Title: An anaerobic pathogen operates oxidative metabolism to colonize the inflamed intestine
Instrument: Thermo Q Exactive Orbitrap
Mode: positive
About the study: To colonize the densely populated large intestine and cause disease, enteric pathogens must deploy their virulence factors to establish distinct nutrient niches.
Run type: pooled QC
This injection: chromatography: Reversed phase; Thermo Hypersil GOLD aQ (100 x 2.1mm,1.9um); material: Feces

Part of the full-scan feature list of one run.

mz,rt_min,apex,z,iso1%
84.081,17.80,6.7e6,1,5
84.081,17.88,7.0e6,-,-
84.081,17.94,5.6e6,1,7
84.081,18.03,6.8e6,1,6
84.081,18.15,6.6e6,-,-
84.081,18.20,6.7e6,-,-
84.081,18.28,6.0e6,-,-
84.081,18.34,6.2e6,1,6
84.081,18.50,6.0e6,-,-
84.081,18.58,6.0e6,-,-
84.081,18.65,5.9e6,-,-
84.081,18.72,5.3e6,-,-
84.081,18.79,5.3e6,-,-
84.081,18.81,6.1e6,-,-
84.081,19.04,5.7e6,-,-
84.081,19.08,5.8e6,-,-
84.081,19.28,6.0e6,1,6
84.081,19.37,5.7e6,1,6
84.081,19.45,5.5e6,-,-
84.081,19.52,6.0e6,-,-
84.081,19.59,5.6e6,-,-
84.081,19.64,5.8e6,-,-
84.081,19.67,6.1e6,1,6
84.081,19.72,5.4e6,-,-
84.081,19.80,6.0e6,-,-
84.081,19.87,5.6e6,-,-
84.081,19.92,5.9e6,-,-
84.081,20.16,5.7e6,-,-
84.081,20.27,5.7e6,1,6
84.081,20.49,5.5e6,-,-
84.081,20.52,5.4e6,-,-
84.081,20.60,5.5e6,-,-
84.081,20.67,5.8e6,1,6
84.081,20.79,5.7e6,1,5
84.081,20.96,5.5e6,-,-
84.081,21.10,5.6e6,-,-
84.081,21.25,5.6e6,1,6
84.081,21.28,5.7e6,-,-
84.081,21.36,5.7e6,-,-
84.081,21.47,5.7e6,-,-
84.081,21.49,5.6e6,1,6
84.081,21.63,5.6e6,-,-
84.081,21.67,5.3e6,-,-
84.081,21.74,5.6e6,-,-
84.081,21.79,5.3e6,-,-
84.081,21.88,5.5e6,-,-
84.081,21.89,5.6e6,-,-
84.081,22.06,5.7e6,-,-
84.081,22.11,5.4e6,-,-
84.081,22.19,5.4e6,-,-
84.081,22.25,5.9e6,-,-
84.081,22.31,6.3e6,1,7
84.081,22.35,6.1e6,-,-
84.081,22.38,5.4e6,-,-
84.081,22.57,5.6e6,-,-
84.081,22.69,5.4e6,-,-
84.081,22.73,5.8e6,1,0
84.081,22.85,5.6e6,-,-
84.081,23.07,5.4e6,-,-
84.081,23.11,5.5e6,-,-
84.081,23.26,5.5e6,-,-
84.081,23.41,5.7e6,-,-
84.081,23.48,5.6e6,-,-
84.081,23.54,5.4e6,-,-
84.081,23.62,6.0e6,-,-
84.081,24.00,6.1e6,-,-
84.081,24.03,6.0e6,1,7
84.081,24.09,5.6e6,-,-
84.081,24.19,6.3e6,-,-
84.081,24.29,6.4e6,1,6
84.081,24.34,6.5e6,1,6
84.081,24.39,7.1e6,1,6
84.081,24.45,6.5e6,1,7
84.081,24.51,7.2e6,1,6
84.081,24.54,6.4e6,-,-
84.081,24.56,6.9e6,-,-
84.081,24.61,7.3e6,1,6
84.081,24.73,7.3e6,-,-
84.081,24.77,7.2e6,-,-
84.081,24.81,7.6e6,1,6
84.081,24.94,7.1e6,-,-
84.081,24.95,7.1e6,-,-
84.081,25.01,7.6e6,1,6
84.081,25.04,7.6e6,1,6
84.081,25.09,8.1e6,1,6
84.081,25.17,8.0e6,1,6
84.081,25.19,8.2e6,-,-
84.081,25.24,7.8e6,1,0
84.081,25.31,7.8e6,1,7
84.081,25.32,8.3e6,1,5
84.081,25.39,8.0e6,1,6
84.081,25.45,8.0e6,-,-
84.081,25.50,8.6e6,1,6
84.081,25.55,8.3e6,-,-
84.081,25.58,8.0e6,-,-
84.081,25.62,7.9e6,-,-
84.081,25.65,8.5e6,1,0
84.081,25.73,8.6e6,1,0
84.081,25.75,8.2e6,-,-
84.081,25.79,8.5e6,1,6
84.081,25.84,8.5e6,-,-
84.081,25.97,8.5e6,1,6
84.081,26.03,8.4e6,-,-
84.081,26.08,8.9e6,1,0
84.081,26.13,8.0e6,-,-
84.081,26.15,8.1e6,-,-
84.081,26.19,8.7e6,1,6
84.081,26.21,8.7e6,1,6
84.081,26.26,7.9e6,-,-
84.081,26.28,8.5e6,1,5
84.081,26.31,8.5e6,1,6
84.081,26.34,8.5e6,1,0
84.081,26.39,8.2e6,1,0
84.081,26.44,8.2e6,-,-
84.081,26.45,8.1e6,-,-
84.081,26.48,7.7e6,1,0
84.081,26.49,7.9e6,-,-
84.081,26.51,7.8e6,-,-
84.081,26.56,7.4e6,-,-
84.081,26.56,7.6e6,-,-
84.081,26.59,8.0e6,1,0
84.081,26.61,7.2e6,-,-
84.081,26.63,7.5e6,1,6
84.081,26.64,7.6e6,-,-
84.081,26.70,7.5e6,-,-
84.081,26.75,7.0e6,-,-
84.081,26.82,7.0e6,1,0
84.081,26.85,6.4e6,-,-
84.081,26.88,6.5e6,-,-
84.081,26.90,6.6e6,1,6
84.081,26.95,6.4e6,1,0
84.081,26.99,6.2e6,-,-
84.081,27.06,6.2e6,-,-
84.081,27.09,6.3e6,-,-
84.081,27.12,6.1e6,1,6
84.081,27.16,7.0e6,1,6
84.081,27.20,7.0e6,1,6
84.081,27.27,7.5e6,1,5
84.081,27.30,7.8e6,1,0
84.081,27.34,7.5e6,-,-
84.081,27.36,7.5e6,1,0
84.081,27.37,7.9e6,1,6
84.081,27.39,8.5e6,-,-
84.081,27.39,7.2e6,-,-
84.081,27.44,8.6e6,-,-
84.081,27.47,8.7e6,1,0
84.081,27.50,9.3e6,1,0
84.081,27.53,8.7e6,-,-
84.081,27.54,9.9e6,-,-
84.081,27.56,1.0e7,1,6
84.081,27.59,1.0e7,-,-
84.081,27.62,1.1e7,-,-
84.081,27.65,1.1e7,-,-
84.081,27.66,1.1e7,-,-
84.081,27.69,1.2e7,-,-
84.081,27.71,1.2e7,1,6
84.081,27.72,1.2e7,1,0
84.081,27.73,1.4e7,-,-
84.081,27.75,1.4e7,-,-
84.081,27.80,1.4e7,1,0
84.081,27.82,1.5e7,-,-
84.081,27.84,1.5e7,1,0
84.081,27.90,1.7e7,-,-
84.081,27.94,1.9e7,1,0
84.081,27.95,1.8e7,-,-
84.081,27.96,1.9e7,-,-
84.081,27.97,1.9e7,-,-
84.081,27.97,2.0e7,-,-
84.081,27.99,1.8e7,-,-
84.081,28.00,2.0e7,-,-
84.081,28.01,2.0e7,1,0
84.081,28.04,2.0e7,-,-
84.081,28.06,2.2e7,1,0
84.081,28.09,2.2e7,1,0
84.081,28.13,2.2e7,-,-
84.081,28.16,2.0e7,-,-
84.081,28.17,2.3e7,-,-
84.081,28.21,2.2e7,-,-
84.081,28.22,2.1e7,-,-
84.081,28.23,2.1e7,-,-
84.081,28.25,2.2e7,-,-
84.081,28.28,2.3e7,1,0
84.081,28.29,2.1e7,-,-
84.081,28.30,2.3e7,-,-
84.081,28.33,2.3e7,-,-
84.081,28.36,2.2e7,-,-
84.081,28.38,2.4e7,1,0
84.081,28.44,2.4e7,-,-
84.081,28.45,2.4e7,-,-
84.081,28.47,2.4e7,-,-
84.081,28.50,2.5e7,1,6
84.081,28.51,2.2e7,1,7
84.081,28.52,2.3e7,-,-
84.081,28.54,2.3e7,-,-
84.081,28.55,2.5e7,-,-
84.081,28.56,2.4e7,1,0
84.081,28.57,2.4e7,-,-
84.081,28.59,2.4e7,-,-
84.081,28.62,2.4e7,-,-
84.081,28.69,2.3e7,-,-
